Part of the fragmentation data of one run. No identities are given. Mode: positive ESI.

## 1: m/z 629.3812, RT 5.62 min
73.029 , 185
80.054 , 162
89.060 , 442
102.068 , 323
124.080 , 598
131.071 , 100
133.086 , 1000
144.077 , 252
146.094 , 258
155.099 , 240
166.092 , 290
177.113 , 537
188.103 , 183
190.121 , 81
210.118 , 254
219.116 , 77
221.115 , 67
221.140 , 199
232.130 , 246
276.160 , 85
282.748 , 76
437.235 , 93

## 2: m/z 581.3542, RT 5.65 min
73.029 , 120
80.055 , 163
87.045 , 122
89.060 , 509
102.068 , 322
124.082 , 363
131.070 , 85
133.086 , 1000
144.078 , 226
166.092 , 104
168.109 , 58
175.099 , 63
177.113 , 440
188.104 , 168
210.114 , 98
221.146 , 72
232.127 , 62
243.116 , 64
254.143 , 103
265.159 , 109
349.176 , 62
569.315 , 75

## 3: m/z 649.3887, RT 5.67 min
73.028 , 84
80.054 , 178
87.044 , 131
89.060 , 561
102.068 , 410
124.081 , 506
131.071 , 147
133.086 , 1000
144.079 , 520
146.094 , 214
155.098 , 193
166.090 , 392
168.106 , 118
177.113 , 786
188.104 , 350
191.768 , 100
193.109 , 120
199.125 , 114
219.119 , 96
232.130 , 83
265.145 , 139
569.314 , 86

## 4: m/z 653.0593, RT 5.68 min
73.029 , 178
80.055 , 73
87.046 , 127
89.060 , 439
102.068 , 194
124.081 , 476
133.086 , 1000
144.078 , 152
146.095 , 255
155.100 , 230
166.089 , 303
168.106 , 164
177.113 , 581
188.103 , 97
190.121 , 102
210.113 , 92
221.136 , 184
232.130 , 214
254.141 , 172
309.180 , 95
340.187 , 77
371.232 , 87

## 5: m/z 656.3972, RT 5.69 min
80.055 , 156
87.044 , 106
89.060 , 491
102.069 , 494
124.081 , 500
131.071 , 112
133.086 , 1000
144.076 , 287
146.093 , 303
155.100 , 403
166.091 , 354
168.106 , 212
177.114 , 453
188.102 , 295
199.125 , 95
209.108 , 82
210.118 , 144
221.139 , 177
232.129 , 109
235.799 , 90
243.157 , 101
254.141 , 152

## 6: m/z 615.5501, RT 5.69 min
73.029 , 83
80.055 , 119
87.044 , 77
89.060 , 459
102.068 , 263
117.090 , 121
124.080 , 331
133.086 , 1000
137.059 , 91
144.078 , 325
146.093 , 216
155.098 , 102
166.091 , 223
175.090 , 60
177.112 , 431
188.102 , 163
210.118 , 88
221.138 , 230
232.132 , 100
235.790 , 63
254.140 , 142
481.267 , 77

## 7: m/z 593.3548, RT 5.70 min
80.054 , 125
87.045 , 142
89.060 , 560
102.068 , 239
115.079 , 72
124.080 , 384
133.086 , 1000
134.092 , 90
144.077 , 160
146.094 , 438
166.090 , 336
168.109 , 78
177.111 , 375
178.113 , 74
188.103 , 201
190.121 , 129
199.126 , 105
210.116 , 95
221.138 , 277
232.132 , 78
236.126 , 79
254.143 , 76

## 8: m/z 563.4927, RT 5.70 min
73.033 , 74
80.054 , 227
89.060 , 261
102.070 , 119
113.061 , 144
115.075 , 58
124.080 , 195
133.086 , 1000
144.077 , 426
146.095 , 191
155.098 , 65
166.092 , 206
177.112 , 271
188.102 , 173
206.779 , 51
207.786 , 79
210.119 , 105
221.142 , 57
222.123 , 51
232.130 , 59
393.207 , 73
438.244 , 54

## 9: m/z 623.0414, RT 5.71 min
89.060 , 138
102.068 , 62
124.080 , 53
133.086 , 114
177.112 , 59
289.944 , 49
290.928 , 44
331.957 , 93
351.957 , 76
354.941 , 51
393.970 , 221
395.967 , 50
413.978 , 88
415.972 , 124
455.990 , 175
457.984 , 61
475.994 , 130
477.988 , 383
540.005 , 1000
541.008 , 148
558.018 , 285

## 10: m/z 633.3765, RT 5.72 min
73.028 , 114
89.061 , 548
102.068 , 402
117.091 , 102
124.081 , 628
133.086 , 1000
134.090 , 111
144.077 , 183
146.094 , 358
155.100 , 163
166.089 , 327
175.094 , 136
177.114 , 909
188.104 , 184
190.119 , 161
199.129 , 172
210.118 , 180
221.139 , 282
232.131 , 231
254.146 , 148
265.145 , 101
331.174 , 90

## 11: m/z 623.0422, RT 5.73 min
89.060 , 122
102.069 , 43
124.082 , 67
133.087 , 104
177.111 , 50
331.953 , 87
351.960 , 73
352.945 , 43
393.970 , 171
395.965 , 59
413.976 , 79
415.973 , 164
455.990 , 206
457.985 , 53
475.994 , 186
477.990 , 368
540.007 , 1000
541.006 , 117
558.018 , 354

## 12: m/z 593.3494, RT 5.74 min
73.029 , 188
80.055 , 208
87.043 , 97
89.061 , 541
102.069 , 286
124.081 , 270
133.087 , 1000
144.077 , 222
146.094 , 309
155.098 , 105
166.092 , 224
177.113 , 398
188.103 , 300
190.120 , 136
210.118 , 205
221.124 , 126
221.137 , 163
232.129 , 134
245.136 , 109
254.142 , 123
265.158 , 197
303.175 , 133

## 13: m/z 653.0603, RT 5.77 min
80.056 , 262
89.060 , 503
102.069 , 387
113.059 , 106
117.092 , 109
124.081 , 275
133.086 , 1000
144.079 , 216
146.094 , 322
155.100 , 126
166.092 , 297
168.113 , 77
177.112 , 655
188.104 , 134
199.126 , 210
210.118 , 230
221.138 , 217
232.126 , 144
250.799 , 82
254.141 , 108
265.163 , 119
525.288 , 100

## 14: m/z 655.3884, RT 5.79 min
73.030 , 81
80.056 , 83
89.061 , 436
102.070 , 310
124.080 , 567
131.069 , 96
133.087 , 1000
146.095 , 304
155.102 , 160
166.092 , 185
175.097 , 85
177.113 , 511
178.117 , 81
188.105 , 300
193.116 , 145
199.125 , 80
201.110 , 111
210.113 , 94
221.139 , 139
243.149 , 92
283.174 , 96
331.184 , 105

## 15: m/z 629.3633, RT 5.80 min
80.055 , 125
87.045 , 102
89.061 , 658
102.068 , 208
124.082 , 361
133.086 , 1000
144.077 , 292
146.093 , 314
155.102 , 109
166.089 , 419
168.109 , 129
175.095 , 90
177.112 , 493
188.103 , 380
210.115 , 221
221.136 , 87
232.133 , 136
254.144 , 222
265.144 , 104
276.162 , 101
463.253 , 92
481.258 , 102

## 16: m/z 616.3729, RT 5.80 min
73.029 , 118
80.055 , 168
87.045 , 98
89.061 , 434
102.068 , 442
117.091 , 92
124.082 , 498
133.086 , 1000
134.087 , 106
144.077 , 468
146.093 , 217
155.101 , 99
166.090 , 254
168.107 , 196
177.112 , 393
188.103 , 318
199.095 , 106
221.140 , 159
226.868 , 97
232.126 , 123
276.152 , 98
393.210 , 117

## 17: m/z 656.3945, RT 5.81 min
80.054 , 134
87.044 , 86
89.061 , 229
102.068 , 222
117.091 , 101
124.082 , 314
131.070 , 111
133.086 , 1000
144.077 , 345
146.094 , 245
155.099 , 128
166.091 , 231
177.113 , 809
188.105 , 188
199.126 , 145
210.115 , 137
221.136 , 132
232.128 , 86
254.146 , 79
265.163 , 105
276.152 , 99
525.295 , 73

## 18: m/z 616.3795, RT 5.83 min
73.029 , 218
89.059 , 928
102.068 , 554
115.075 , 190
124.081 , 561
133.086 , 1000
134.089 , 135
144.076 , 418
146.092 , 195
155.100 , 203
159.101 , 133
166.091 , 367
167.885 , 116
177.112 , 901
188.106 , 444
190.115 , 96
212.134 , 125
221.137 , 242
232.130 , 309
254.144 , 116
552.304 , 107
613.334 , 154

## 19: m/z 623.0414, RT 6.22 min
89.060 , 41
269.938 , 35
289.941 , 36
311.948 , 50
331.957 , 106
333.951 , 36
351.959 , 84
393.971 , 175
413.975 , 115
415.972 , 142
455.993 , 165
457.979 , 72
475.993 , 188
477.990 , 318
540.006 , 1000
541.008 , 115
542.007 , 35
558.018 , 347

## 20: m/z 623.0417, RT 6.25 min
89.060 , 73
102.071 , 46
269.936 , 42
289.945 , 47
291.938 , 63
331.952 , 111
351.959 , 67
393.972 , 210
395.971 , 43
413.976 , 99
415.974 , 117
455.989 , 206
457.985 , 60
475.994 , 178
477.988 , 368
478.991 , 65
540.007 , 1000
541.010 , 148
558.018 , 359
623.033 , 959

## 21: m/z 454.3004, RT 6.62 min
71.086 , 60
83.085 , 65
85.101 , 62
95.087 , 78
98.984 , 208
137.133 , 56
155.014 , 56
225.080 , 38
282.280 , 279
313.237 , 31
313.274 , 1000
314.275 , 239
315.221 , 32
315.285 , 30

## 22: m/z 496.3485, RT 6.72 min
71.074 , 18
71.087 , 14
85.100 , 12
86.097 , 136
104.108 , 373
121.063 , 20
123.042 , 11
125.000 , 137
166.064 , 26
184.074 , 1000
185.078 , 48
186.078 , 23
258.110 , 27
313.272 , 21
314.284 , 16
437.200 , 16
478.330 , 20

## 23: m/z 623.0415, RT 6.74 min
89.060 , 45
289.945 , 51
290.931 , 45
331.951 , 65
351.959 , 63
393.971 , 199
413.976 , 77
415.975 , 136
455.989 , 195
475.994 , 197
477.990 , 408
479.004 , 42
540.007 , 1000
541.009 , 162
558.017 , 336

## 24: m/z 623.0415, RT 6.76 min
267.947 , 45
289.943 , 45
290.930 , 54
331.957 , 91
351.961 , 90
373.968 , 45
393.970 , 183
395.965 , 59
413.975 , 169
415.973 , 143
455.988 , 193
457.987 , 53
475.991 , 255
477.991 , 454
478.994 , 61
540.005 , 1000
541.013 , 152
558.018 , 448
559.019 , 49

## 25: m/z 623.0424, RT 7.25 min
133.086 , 46
289.944 , 82
331.953 , 135
333.945 , 44
351.962 , 104
373.964 , 58
393.970 , 150
413.977 , 132
414.968 , 43
415.971 , 124
455.990 , 137
457.990 , 61
475.997 , 187
477.989 , 340
540.006 , 1000
541.008 , 152
558.020 , 363
559.010 , 41

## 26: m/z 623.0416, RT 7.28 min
292.926 , 48
331.957 , 96
333.951 , 67
351.960 , 149
353.956 , 44
373.966 , 51
393.972 , 171
413.977 , 117
415.972 , 85
416.954 , 49
455.988 , 154
457.983 , 69
475.994 , 158
477.991 , 423
478.990 , 60
540.008 , 1000
541.010 , 99
558.017 , 295

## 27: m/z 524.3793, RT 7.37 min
86.098 , 115
104.108 , 300
124.999 , 89
155.012 , 106
166.062 , 82
184.073 , 1000
323.146 , 47
341.306 , 115
342.307 , 46
506.363 , 118
518.651 , 38

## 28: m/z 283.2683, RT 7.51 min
67.056 , 269
69.071 , 1000
71.086 , 113
77.040 , 117
79.055 , 528
81.071 , 702
83.050 , 138
83.086 , 642
91.055 , 335
93.071 , 903
95.086 , 672
97.065 , 477
97.102 , 366
105.069 , 107
107.086 , 679
109.102 , 360
111.081 , 196
121.101 , 516
125.097 , 118
135.117 , 474
149.132 , 183
163.150 , 102

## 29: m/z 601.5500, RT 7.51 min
97.102 , 110
125.096 , 131
135.117 , 159
139.112 , 154
143.107 , 108
149.133 , 179
153.127 , 182
157.122 , 105
163.149 , 153
167.143 , 136
177.164 , 117
181.159 , 139
191.180 , 125
195.176 , 118
209.190 , 101
213.186 , 98
247.243 , 663
248.246 , 128
265.254 , 1000
266.257 , 218
283.264 , 945
284.267 , 175

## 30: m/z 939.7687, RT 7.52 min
339.223 , 34
345.238 , 459
346.243 , 13
357.233 , 57
375.240 , 17
639.488 , 1000
640.491 , 384
641.492 , 99
642.492 , 20
643.478 , 16
645.495 , 17

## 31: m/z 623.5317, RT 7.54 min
323.256 , 164
324.258 , 32
393.969 , 13
413.980 , 10
415.971 , 12
455.987 , 12
475.995 , 16
477.990 , 34
540.007 , 97
541.013 , 11
558.018 , 24
622.029 , 1000

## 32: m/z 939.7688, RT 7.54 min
323.259 , 22
339.222 , 18
340.227 , 13
345.239 , 333
346.236 , 11
357.233 , 65
375.241 , 23
639.486 , 1000
640.489 , 359
641.493 , 74
642.504 , 20
643.478 , 15
644.011 , 11
667.484 , 24
668.485 , 15
736.478 , 11

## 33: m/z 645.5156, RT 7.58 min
80.054 , 50
87.042 , 36
89.061 , 124
102.067 , 59
123.042 , 63
124.080 , 47
133.085 , 38
166.089 , 122
209.079 , 41
279.123 , 51
345.168 , 40
345.240 , 1000
346.242 , 340
347.171 , 38
347.243 , 40
643.400 , 37

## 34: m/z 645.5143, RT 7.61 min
89.062 , 56
102.069 , 57
133.088 , 128
137.060 , 53
163.073 , 62
345.240 , 1000
346.244 , 276
358.240 , 73
375.191 , 53

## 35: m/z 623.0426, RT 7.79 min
289.946 , 48
291.942 , 64
329.957 , 59
331.955 , 71
351.960 , 67
353.954 , 49
393.972 , 181
395.968 , 54
413.976 , 115
415.972 , 70
455.990 , 184
457.982 , 50
475.994 , 195
477.992 , 420
478.989 , 55
540.007 , 1000
541.009 , 113
558.018 , 341

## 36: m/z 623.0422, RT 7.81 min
125.992 , 48
331.958 , 80
351.960 , 46
352.947 , 64
393.969 , 183
413.979 , 135
415.974 , 150
455.990 , 159
457.990 , 40
475.995 , 162
477.989 , 339
478.991 , 51
540.006 , 1000
541.005 , 80
558.017 , 331
559.020 , 40

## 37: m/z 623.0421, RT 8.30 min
248.981 , 39
289.944 , 40
331.951 , 88
351.960 , 63
393.971 , 181
395.964 , 36
413.974 , 134
415.972 , 99
416.959 , 39
455.988 , 196
457.982 , 44
475.993 , 137
477.989 , 407
478.992 , 39
540.006 , 1000
541.010 , 81
558.016 , 306

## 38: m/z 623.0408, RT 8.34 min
290.928 , 65
331.954 , 96
351.961 , 77
352.945 , 41
373.962 , 49
393.969 , 286
413.979 , 103
415.974 , 133
455.990 , 160
457.981 , 82
475.995 , 133
477.990 , 293
478.989 , 46
540.006 , 1000
541.009 , 92
558.015 , 250
559.023 , 62
602.020 , 44

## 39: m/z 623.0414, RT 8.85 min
287.947 , 62
289.945 , 62
290.928 , 60
291.939 , 44
331.954 , 76
351.956 , 54
354.941 , 50
393.968 , 195
413.978 , 126
415.973 , 119
455.987 , 107
457.985 , 62
475.993 , 196
476.992 , 46
477.990 , 377
478.988 , 52
540.005 , 993
541.006 , 119
558.016 , 345
623.033 , 1000

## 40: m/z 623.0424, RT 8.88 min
289.947 , 44
329.958 , 49
331.952 , 87
351.961 , 52
393.970 , 147
413.977 , 80
415.973 , 99
455.989 , 123
475.995 , 155
477.988 , 338
540.006 , 1000
541.008 , 85
558.017 , 304

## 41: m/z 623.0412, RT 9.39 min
125.991 , 40
331.953 , 53
351.959 , 55
393.967 , 101
413.980 , 139
415.974 , 72
455.990 , 94
457.986 , 44
475.988 , 136
477.990 , 212
540.004 , 894
541.004 , 59
558.019 , 264
623.033 , 1000

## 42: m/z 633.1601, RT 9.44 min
205.086 , 473
209.076 , 425
209.112 , 387
226.880 , 581
226.954 , 1000
235.127 , 559
237.109 , 511
271.113 , 382
311.145 , 441
341.154 , 500
359.217 , 328
362.849 , 608
406.653 , 333
631.505 , 350

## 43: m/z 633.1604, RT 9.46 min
109.064 , 230
123.042 , 562
137.059 , 208
158.966 , 323
163.077 , 217
179.102 , 177
184.891 , 410
197.076 , 199
209.077 , 180
226.951 , 1000
235.129 , 177
251.088 , 196
291.158 , 239
341.153 , 186
349.168 , 211
357.075 , 276
631.514 , 183

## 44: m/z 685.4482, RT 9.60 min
123.042 , 1000
137.057 , 224
165.053 , 383
179.065 , 323
181.084 , 244
193.085 , 228
195.100 , 413
197.080 , 528
211.091 , 224
223.094 , 294
226.954 , 380
237.108 , 346
251.115 , 291
252.875 , 218
253.134 , 248
309.134 , 234
311.148 , 238
365.156 , 228
409.213 , 291
411.199 , 323
683.428 , 337
683.625 , 310

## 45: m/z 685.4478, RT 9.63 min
124.046 , 370
151.072 , 416
179.065 , 335
197.077 , 786
200.953 , 457
216.923 , 422
226.952 , 1000
252.880 , 387
284.821 , 329
295.150 , 509
309.139 , 370
325.130 , 393
342.770 , 353
349.168 , 428
365.159 , 353
383.257 , 335
411.179 , 335
437.225 , 353
553.303 , 335
683.307 , 526
683.513 , 341
683.619 , 410

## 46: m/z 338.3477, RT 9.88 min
67.055 , 153
69.070 , 814
79.055 , 294
81.070 , 428
83.086 , 1000
85.102 , 167
86.060 , 307
93.070 , 644
95.086 , 664
97.065 , 418
97.101 , 635
100.076 , 468
107.086 , 533
109.102 , 320
111.080 , 413
111.116 , 221
114.091 , 298
121.101 , 517
125.096 , 203
135.117 , 545
139.112 , 257
149.132 , 362

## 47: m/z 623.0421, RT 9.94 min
123.042 , 81
216.923 , 60
226.950 , 138
283.121 , 67
291.932 , 64
331.953 , 102
351.958 , 75
393.968 , 131
413.971 , 86
415.972 , 137
416.960 , 73
455.987 , 202
475.991 , 99
477.988 , 302
478.994 , 62
540.005 , 1000
541.011 , 76
542.003 , 65
558.016 , 337
602.024 , 91
621.366 , 58
621.416 , 75

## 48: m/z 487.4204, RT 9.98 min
83.062 , 491
123.042 , 1000
149.093 , 340
158.965 , 505
181.083 , 302
197.080 , 302
209.081 , 429
226.951 , 552
231.106 , 269
239.122 , 358
279.117 , 425
293.144 , 321
485.383 , 519

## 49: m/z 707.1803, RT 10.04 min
99.046 , 396
123.041 , 401
137.056 , 647
158.964 , 524
181.087 , 690
184.889 , 428
197.081 , 348
200.951 , 1000
223.125 , 374
226.949 , 818
231.059 , 358
240.971 , 358
251.124 , 497
252.873 , 353
263.131 , 417
293.138 , 385
303.077 , 342
323.143 , 460
351.174 , 369
367.172 , 524
437.191 , 348
443.224 , 369

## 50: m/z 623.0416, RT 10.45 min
123.043 , 105
158.962 , 111
177.086 , 55
180.072 , 55
200.951 , 100
216.924 , 113
226.952 , 214
237.107 , 106
274.935 , 69
289.948 , 86
295.153 , 76
331.955 , 121
351.958 , 82
393.968 , 85
413.977 , 110
415.968 , 131
455.991 , 66
475.984 , 115
477.987 , 354
540.003 , 1000
541.013 , 81
558.019 , 185

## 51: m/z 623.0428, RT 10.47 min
158.964 , 112
200.950 , 76
216.924 , 75
218.919 , 71
226.951 , 277
289.945 , 97
309.949 , 84
351.959 , 174
352.896 , 100
352.941 , 68
353.956 , 124
371.966 , 96
393.968 , 137
413.979 , 115
415.973 , 145
455.976 , 106
457.988 , 78
475.993 , 113
477.993 , 234
540.005 , 1000
558.016 , 264
621.405 , 93

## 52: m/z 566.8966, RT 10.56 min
90.977 , 81
123.044 , 138
124.051 , 65
137.056 , 142
158.963 , 147
181.085 , 83
193.082 , 94
195.104 , 114
209.076 , 177
211.094 , 64
226.951 , 1000
251.090 , 195
294.934 , 142
295.116 , 75
323.110 , 72
323.141 , 68
362.923 , 168
430.911 , 85
563.372 , 83
565.254 , 77
565.304 , 180
565.371 , 92

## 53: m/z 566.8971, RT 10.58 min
123.042 , 99
158.964 , 276
179.098 , 57
181.082 , 91
193.087 , 57
197.078 , 79
216.923 , 59
226.951 , 1000
237.114 , 62
251.120 , 97
253.099 , 61
267.117 , 84
294.938 , 200
295.147 , 68
325.160 , 70
362.920 , 138
430.907 , 81
505.270 , 56
564.320 , 66
564.605 , 70
565.261 , 67
565.303 , 129

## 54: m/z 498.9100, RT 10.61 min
83.012 , 58
90.977 , 217
123.041 , 206
124.051 , 62
137.056 , 106
158.963 , 665
164.082 , 149
179.070 , 87
195.098 , 116
226.951 , 1000
227.956 , 96
237.109 , 178
253.104 , 98
267.121 , 96
271.113 , 56
291.164 , 66
293.136 , 81
295.151 , 65
309.161 , 85
311.146 , 65
367.175 , 107
497.269 , 137

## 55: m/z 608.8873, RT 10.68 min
158.964 , 81
163.074 , 70
194.098 , 57
197.078 , 64
200.952 , 1000
216.920 , 95
226.949 , 268
237.107 , 115
293.130 , 58
295.118 , 65
311.144 , 98
323.145 , 59
335.105 , 61
336.926 , 429
351.171 , 74
402.845 , 62
404.916 , 126
605.303 , 60
605.364 , 85
605.411 , 73
607.291 , 201
607.341 , 84

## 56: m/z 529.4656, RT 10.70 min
64.979 , 48
80.948 , 67
90.977 , 119
123.041 , 92
124.047 , 62
137.057 , 74
158.964 , 222
181.081 , 51
191.027 , 49
193.082 , 74
200.951 , 187
209.073 , 101
209.107 , 55
216.915 , 48
226.948 , 83
239.134 , 81
255.118 , 54
275.120 , 56
311.120 , 57
365.186 , 51
527.442 , 73
529.459 , 1000

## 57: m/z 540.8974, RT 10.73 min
123.041 , 52
181.086 , 89
195.100 , 82
200.951 , 1000
209.078 , 64
211.093 , 58
216.921 , 94
218.919 , 53
226.950 , 106
235.093 , 77
235.130 , 72
237.113 , 69
238.106 , 51
251.122 , 105
253.106 , 58
293.134 , 70
295.117 , 58
295.153 , 91
311.143 , 57
336.924 , 198
353.152 , 74
539.282 , 100

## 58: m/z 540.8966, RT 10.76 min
123.041 , 211
137.055 , 142
181.082 , 145
195.099 , 132
200.952 , 1000
226.952 , 273
235.128 , 114
237.107 , 102
251.124 , 135
253.102 , 107
267.130 , 76
268.958 , 81
281.290 , 83
295.147 , 93
307.150 , 100
309.134 , 94
336.926 , 266
351.176 , 97
353.196 , 71
538.260 , 77
539.274 , 120
539.334 , 113

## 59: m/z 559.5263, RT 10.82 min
80.946 , 290
90.978 , 598
123.041 , 632
137.057 , 299
158.943 , 207
158.964 , 854
166.057 , 187
179.066 , 264
195.098 , 247
198.082 , 227
209.080 , 284
216.921 , 1000
218.919 , 520
226.952 , 856
235.132 , 207
237.109 , 204
253.105 , 328
295.152 , 210
311.103 , 201
312.159 , 198
557.462 , 353
557.490 , 463

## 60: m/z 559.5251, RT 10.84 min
80.948 , 457
90.976 , 524
123.040 , 283
132.991 , 198
148.983 , 182
158.966 , 902
161.015 , 179
162.995 , 166
181.084 , 312
197.079 , 272
200.956 , 394
209.079 , 296
216.922 , 709
218.921 , 378
226.950 , 1000
255.117 , 291
267.115 , 166
319.221 , 182
323.139 , 163
349.157 , 182
557.341 , 193
557.481 , 451

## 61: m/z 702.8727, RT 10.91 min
90.977 , 266
123.042 , 129
158.966 , 124
181.080 , 86
197.077 , 56
200.950 , 77
205.042 , 64
209.077 , 100
216.921 , 71
226.950 , 1000
235.128 , 66
237.101 , 85
240.852 , 64
267.116 , 108
281.104 , 78
293.131 , 77
297.137 , 58
362.930 , 93
488.238 , 60
641.554 , 73
699.608 , 132
700.611 , 58

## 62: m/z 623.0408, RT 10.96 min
90.977 , 97
158.963 , 203
181.085 , 90
200.950 , 119
216.920 , 161
218.919 , 169
226.949 , 310
237.116 , 87
305.175 , 91
331.957 , 186
351.165 , 95
352.942 , 111
393.975 , 95
415.971 , 167
455.986 , 237
457.981 , 95
475.994 , 236
477.987 , 382
540.006 , 1000
541.009 , 129
558.016 , 350
559.014 , 95

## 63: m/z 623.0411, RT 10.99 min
80.949 , 115
90.975 , 127
123.043 , 322
158.961 , 235
181.084 , 189
183.132 , 85
200.950 , 98
216.925 , 202
226.953 , 516
235.129 , 117
261.153 , 109
267.118 , 121
323.139 , 120
381.181 , 90
393.969 , 93
475.993 , 194
476.986 , 106
477.988 , 334
540.003 , 1000
558.017 , 281
619.419 , 101
620.439 , 128

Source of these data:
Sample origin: Homo sapiens
Mass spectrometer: maXis
Study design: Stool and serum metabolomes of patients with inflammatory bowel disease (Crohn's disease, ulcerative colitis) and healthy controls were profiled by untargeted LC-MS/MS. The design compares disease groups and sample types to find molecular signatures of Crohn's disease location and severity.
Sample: material: feces; clinical group: Crohn's disease
Dataset: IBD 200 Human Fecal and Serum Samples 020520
